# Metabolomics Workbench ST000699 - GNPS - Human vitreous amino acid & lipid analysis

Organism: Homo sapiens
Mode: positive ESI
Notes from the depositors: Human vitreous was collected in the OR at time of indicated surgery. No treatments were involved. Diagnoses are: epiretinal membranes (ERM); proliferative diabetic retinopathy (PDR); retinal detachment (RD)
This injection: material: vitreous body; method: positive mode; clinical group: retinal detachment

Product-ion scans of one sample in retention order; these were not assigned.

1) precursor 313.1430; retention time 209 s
|MZ|INTENSITY|
|:-:|:-:|
|149.0254|1.000|
|91.0556|0.768|
|271.9420|0.225|
|98.9748|0.104|
|172.9459|0.083|
|121.0287|0.046|

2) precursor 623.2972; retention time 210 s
|MZ|INTENSITY|
|:-:|:-:|
|623.2975|1.000|
|563.2012|0.114|
|59.0632|0.065|

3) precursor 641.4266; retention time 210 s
|MZ|INTENSITY|
|:-:|:-:|
|219.1739|1.000|
|641.4171|0.264|
|581.2664|0.118|
|250.1795|0.072|

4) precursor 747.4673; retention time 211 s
|MZ|INTENSITY|
|:-:|:-:|
|618.3149|1.000|
|674.3784|0.471|
|747.4670|0.446|
|562.2544|0.433|
|506.1894|0.368|
|730.4531|0.142|
|276.0979|0.139|
|438.2036|0.128|
|177.0903|0.118|
|730.4312|0.112|
|600.3055|0.095|
|544.2436|0.068|
|456.2152|0.060|
|382.1380|0.055|
|400.1447|0.054|
|548.3121|0.044|
|163.1107|0.041|

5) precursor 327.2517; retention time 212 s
|MZ|INTENSITY|
|:-:|:-:|
|327.2518|1.000|
|310.3109|0.606|
|215.0161|0.318|
|127.1142|0.153|
|152.0693|0.150|
|57.0730|0.135|
|171.0828|0.106|
|215.0689|0.099|
|98.9830|0.094|
|293.2944|0.093|
|251.0453|0.086|
|233.0433|0.083|
|275.2698|0.067|
|153.0682|0.067|
|128.1061|0.046|
|228.0865|0.041|
|55.0597|0.040|
|162.9234|0.035|
|204.9401|0.029|
|109.1014|0.028|

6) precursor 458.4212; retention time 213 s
|MZ|INTENSITY|
|:-:|:-:|
|88.1138|1.000|
|458.4201|0.351|
|198.9817|0.104|
|398.2988|0.092|
|441.3255|0.077|

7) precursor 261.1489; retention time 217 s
|MZ|INTENSITY|
|:-:|:-:|
|98.9755|1.000|
|160.0349|0.312|
|158.9965|0.274|
|140.0015|0.265|
|159.9989|0.255|
|141.0034|0.240|
|201.0205|0.238|
|200.0312|0.222|
|99.9777|0.190|
|116.9900|0.145|
|219.0560|0.099|
|201.0055|0.095|
|178.0443|0.090|
|178.0048|0.090|
|116.9803|0.073|
|226.1828|0.067|
|97.9945|0.067|
|219.0654|0.066|
|160.0443|0.057|
|159.0341|0.057|
|181.1709|0.030|

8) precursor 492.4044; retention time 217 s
|MZ|INTENSITY|
|:-:|:-:|
|102.1278|1.000|
|492.4022|0.280|
|475.2984|0.256|
|363.1725|0.181|
|419.2348|0.167|
|307.1075|0.104|

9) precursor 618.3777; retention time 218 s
|MZ|INTENSITY|
|:-:|:-:|
|618.3784|1.000|
|88.1122|0.260|
|391.2937|0.061|
|119.0871|0.050|
|228.1973|0.046|
|601.3665|0.038|
|531.2732|0.018|
|431.2011|0.016|

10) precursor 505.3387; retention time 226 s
|MZ|INTENSITY|
|:-:|:-:|
|505.3421|1.000|
|133.0935|0.315|
|488.2826|0.239|
|386.2776|0.225|
|115.1255|0.164|
|59.0645|0.151|
|133.0593|0.125|
|343.2485|0.106|
|338.9224|0.105|
|392.2714|0.076|
|120.0873|0.063|
|59.0814|0.044|
|133.0791|0.044|
|446.2921|0.040|
|402.9016|0.038|
|280.9727|0.032|

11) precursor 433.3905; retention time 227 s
|MZ|INTENSITY|
|:-:|:-:|
|416.2211|1.000|
|88.1167|0.834|
|119.0864|0.668|
|433.3855|0.447|
|272.1907|0.379|
|377.0972|0.357|
|355.0461|0.346|
|327.2735|0.333|
|300.2319|0.265|
|151.1152|0.226|
|256.9665|0.221|
|244.1663|0.215|
|239.0418|0.213|
|135.0764|0.160|
|416.2018|0.156|
|59.0607|0.118|
|271.1918|0.076|
|244.9962|0.072|
|135.0884|0.053|
|89.1183|0.043|

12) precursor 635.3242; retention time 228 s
|MZ|INTENSITY|
|:-:|:-:|
|635.3245|1.000|
|579.2618|0.249|
|271.2085|0.090|
|467.1477|0.080|
|523.1906|0.067|
|523.2093|0.062|
|297.1292|0.046|
|219.1704|0.035|
|279.1164|0.033|
|335.1711|0.029|
|579.2924|0.029|
|467.1231|0.029|
|445.0288|0.025|
|241.1971|0.025|
|59.0563|0.020|
|361.0951|0.015|
|115.1058|0.013|
|203.1412|0.011|
